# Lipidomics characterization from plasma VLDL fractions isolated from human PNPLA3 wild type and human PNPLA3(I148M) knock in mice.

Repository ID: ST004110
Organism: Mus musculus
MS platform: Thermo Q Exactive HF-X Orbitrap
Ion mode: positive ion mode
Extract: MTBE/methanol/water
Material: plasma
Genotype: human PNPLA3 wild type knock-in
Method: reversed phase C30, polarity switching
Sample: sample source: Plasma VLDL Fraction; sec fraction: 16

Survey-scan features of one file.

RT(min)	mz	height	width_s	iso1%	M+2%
25.38	222.1351	4.2e5	17	-	-
25.38	425.2260	4.2e5	8	-	-
25.38	329.1568	4.2e5	6	-	-
25.38	295.1510	4.1e5	9	-	-
25.38	220.9347	4.1e5	5	-	-
25.38	261.1709	4.0e5	14	-	-
25.38	228.1456	4.0e5	30	-	-
25.38	401.2261	3.9e5	4	-	-
25.38	307.1502	3.9e5	9	-	-
25.38	365.2294	3.9e5	9	-	-
25.38	262.1295	3.6e5	8	-	-
25.38	384.1989	3.5e5	4	-	-
25.38	382.1827	3.5e5	6	-	-
25.38	411.2099	3.5e5	8	-	-
25.38	407.2150	3.4e5	6	-	-
25.38	372.1990	3.4e5	5	-	-
25.38	295.9565	3.3e5	7	-	-
25.38	441.2203	3.3e5	8	-	-
25.38	321.2395	3.3e5	27	-	-
25.38	280.1391	3.3e5	6	-	-
25.38	357.1884	3.3e5	9	-	-
25.38	213.2073	3.3e5	11	-	-
25.38	277.1657	3.2e5	9	-	-
25.38	340.1722	3.2e5	5	-	-
25.38	282.1922	3.2e5	12	-	-
25.38	220.1193	3.1e5	12	-	-
25.38	377.2292	3.0e5	12	-	-
25.38	338.1934	3.0e5	11	-	-
25.38	369.2247	2.8e5	9	-	-
25.38	264.1816	2.8e5	14	-	-
25.38	417.2207	2.7e5	3	-	-
25.38	265.1321	2.7e5	8	-	-
25.38	348.1776	2.6e5	7	-	-
25.38	303.2541	2.5e5	11	-	-
25.38	399.2100	2.5e5	5	-	-
25.38	387.3230	2.5e5	16	-	-
25.38	278.1974	2.5e5	11	-	-
25.38	363.2501	2.4e5	15	-	-
25.38	308.1827	2.4e5	11	-	-
25.38	396.1989	2.4e5	5	-	-
25.38	373.3073	2.2e5	11	-	-
25.38	365.1550	2.2e5	7	-	-
25.38	280.2131	2.0e5	16	-	-
25.38	367.2202	2.0e5	27	-	-
25.38	294.1922	1.8e5	14	-	-
25.38	347.1937	1.7e5	20	-	-
25.39	321.1661	4.8e5	9	-	-
25.39	453.2202	4.8e5	6	-	-
25.39	219.1240	4.8e5	10	-	-
25.39	272.9444	4.5e5	6	-	-
25.39	409.2308	4.3e5	6	-	-
25.39	368.2033	4.3e5	7	-	-
25.39	356.2035	4.3e5	8	-	-
25.39	365.1926	4.1e5	10	-	-
25.39	367.2452	4.1e5	13	-	-
25.39	247.1554	3.7e5	10	-	-
25.39	347.2187	3.7e5	10	-	-
25.39	333.2033	3.7e5	11	-	-
25.39	393.1988	3.6e5	6	-	-
25.39	205.0749	3.6e5	12	-	-
25.39	242.1725	3.6e5	9	-	-
25.39	467.2357	3.4e5	6	-	-
25.39	439.2414	3.4e5	6	-	-
25.39	266.1975	3.4e5	18	-	-
25.39	210.1350	3.4e5	8	-	-
25.39	263.1614	3.3e5	10	-	-
25.39	230.1864	3.3e5	12	-	-
25.39	354.1882	3.2e5	7	-	-
25.39	381.2359	3.2e5	8	-	-
25.39	250.1297	3.2e5	8	-	-
25.39	451.2035	3.1e5	4	-	-
25.39	233.1397	3.1e5	11	-	-
25.39	233.1760	3.1e5	14	-	-
25.39	377.2044	3.0e5	7	-	-
25.39	423.2095	3.0e5	5	-	-
25.39	319.1876	2.9e5	12	-	-
25.39	249.2074	2.9e5	14	-	-
25.39	349.2096	2.7e5	8	-	-
25.39	336.1776	2.7e5	8	-	-
25.39	238.1296	2.7e5	11	-	-
25.39	349.1979	2.7e5	11	-	-
25.39	322.1982	2.6e5	11	-	-
25.39	459.2312	2.5e5	4	-	-
25.39	305.2447	2.5e5	14	-	-
25.39	291.1814	2.4e5	6	-	-
25.39	340.2088	2.4e5	19	-	-
25.39	391.2448	2.2e5	4	-	-
25.39	423.2463	2.1e5	5	-	-
25.39	363.1541	2.0e5	17	-	-
25.39	365.2660	1.9e5	16	-	-
25.39	379.2083	1.9e5	5	-	-
25.39	417.3335	1.9e5	14	-	-
25.39	393.2359	1.8e5	8	-	-
25.41	351.2138	4.6e5	10	-	-
25.41	351.2502	4.4e5	14	-	-
25.41	443.2368	4.3e5	5	-	-
25.41	403.3180	3.6e5	13	-	-
25.41	305.1717	3.4e5	13	-	-
25.41	412.3184	3.2e5	11	-	-
25.41	236.1507	3.2e5	14	-	-
25.41	250.1662	3.1e5	13	-	-
25.41	289.1163	3.1e5	29	-	-
25.41	350.1934	3.0e5	9	-	-
25.41	232.1205	2.8e5	10	-	-
25.41	421.2307	2.6e5	6	-	-
25.41	273.0855	2.5e5	9	-	-
25.41	366.1880	2.5e5	4	-	-
25.41	397.2309	2.4e5	10	-	-
25.41	366.2248	2.4e5	7	-	-
25.41	317.2083	2.3e5	14	-	-
25.42	291.1559	4.4e5	12	-	-
25.42	291.1926	4.3e5	13	-	-
25.42	352.2087	3.9e5	10	-	-
25.42	280.0966	3.8e5	19	-	-
25.42	279.1564	3.7e5	23	-	-
25.42	251.1614	2.9e5	19	-	-
25.42	307.2239	2.9e5	14	-	-
25.42	320.1828	2.2e5	10	-	-
25.42	453.2569	2.0e5	4	-	-
25.42	334.1986	2.0e5	9	-	-
25.44	279.1926	4.5e5	28	-	-
25.44	309.2396	3.0e5	16	-	-
25.44	303.1926	2.6e5	7	-	-
25.44	268.2131	2.5e5	8	-	-
25.44	299.2078	2.2e5	10	-	-
25.44	338.2037	1.9e5	6	-	-
25.44	254.1974	1.9e5	19	-	-
25.44	222.1715	1.7e5	16	-	-
25.44	315.2390	1.5e5	9	-	-
25.45	242.1976	4.5e5	9	-	-
25.45	301.2232	4.2e5	11	-	-
25.45	234.1348	3.2e5	15	-	-
25.45	277.2022	3.0e5	18	-	-
25.45	201.1712	2.9e5	19	-	-
25.45	355.2451	2.6e5	19	-	-
25.45	339.2503	2.5e5	15	-	-
25.45	245.1071	2.0e5	24	-	-
25.45	271.2127	2.0e5	10	-	-
25.45	317.1829	1.7e5	15	-	-
25.45	317.2446	1.6e5	13	-	-
25.45	247.1765	1.5e5	18	-	-
25.45	391.2821	1.4e5	5	-	-
25.45	212.1756	1.3e5	6	-	-
25.45	377.2655	1.3e5	17	-	-
25.46	331.2239	4.3e5	18	-	-
25.46	229.1659	4.3e5	33	-	-
25.46	268.1961	2.6e5	12	-	-
25.46	257.1972	2.1e5	9	-	-
25.46	305.0288	1.6e5	59	-	-
25.48	240.1822	3.1e5	24	-	-
25.48	220.1556	2.2e5	11	-	-
25.48	289.2021	1.9e5	16	-	-
25.48	231.1814	1.8e5	12	-	-
25.48	329.2056	1.3e5	8	-	-
25.49	360.1580	2.5e5	13	-	-
25.49	303.2288	1.6e5	14	-	-
25.49	208.1444	1.4e5	17	-	-
25.49	333.2760	1.3e5	33	-	-
25.51	292.1514	4.5e5	10	-	-
25.51	275.1614	3.8e5	26	-	-
25.51	305.2082	3.5e5	16	-	-
25.51	349.2709	3.4e5	11	-	-
25.51	384.2867	1.7e5	11	-	-
25.51	349.1726	1.6e5	7	-	-
25.51	305.2335	1.5e5	17	-	-
25.51	435.2210	1.4e5	13	-	-
25.51	341.2042	1.3e5	10	-	-
25.51	204.1594	1.2e5	8	-	-
25.51	280.2574	1.1e5	9	-	-
25.51	256.1599	1.1e5	9	-	-
25.52	311.2186	4.7e5	20	-	-
25.52	314.1525	4.4e5	13	-	-
25.52	259.1875	3.8e5	12	-	-
25.52	327.2137	2.7e5	27	-	-
25.52	325.2344	2.7e5	24	-	-
25.52	217.1659	2.5e5	24	-	-
25.52	321.1781	2.3e5	12	-	-
25.52	230.1612	2.2e5	18	-	-
25.52	225.1958	1.9e5	16	-	-
25.52	214.1663	1.8e5	22	-	-
25.52	268.2212	1.4e5	12	-	-
25.52	351.1887	1.3e5	11	-	-
25.52	289.1768	1.2e5	10	-	-
25.52	300.1778	1.1e5	8	-	-
25.52	244.1658	1.1e5	9	-	-
25.52	319.1724	1.0e5	12	-	-
25.54	383.2515	1.8e5	11	-	-
25.54	257.0905	1.8e5	23	-	-
25.54	213.0983	1.6e5	18	-	-
25.54	371.2152	1.1e5	10	-	-
25.55	273.1921	2.6e5	23	-	-
25.55	316.1507	2.4e5	17	-	-
25.55	241.1772	2.0e5	13	-	-
25.55	272.1834	1.6e5	15	-	-
25.55	345.1777	1.1e5	10	-	-
25.57	253.1406	4.7e5	267	-	-
25.57	288.1780	3.6e5	18	-	-
25.57	302.1934	2.7e5	25	-	-
25.57	314.1929	2.0e5	20	-	-
25.57	306.1672	1.1e5	20	-	-
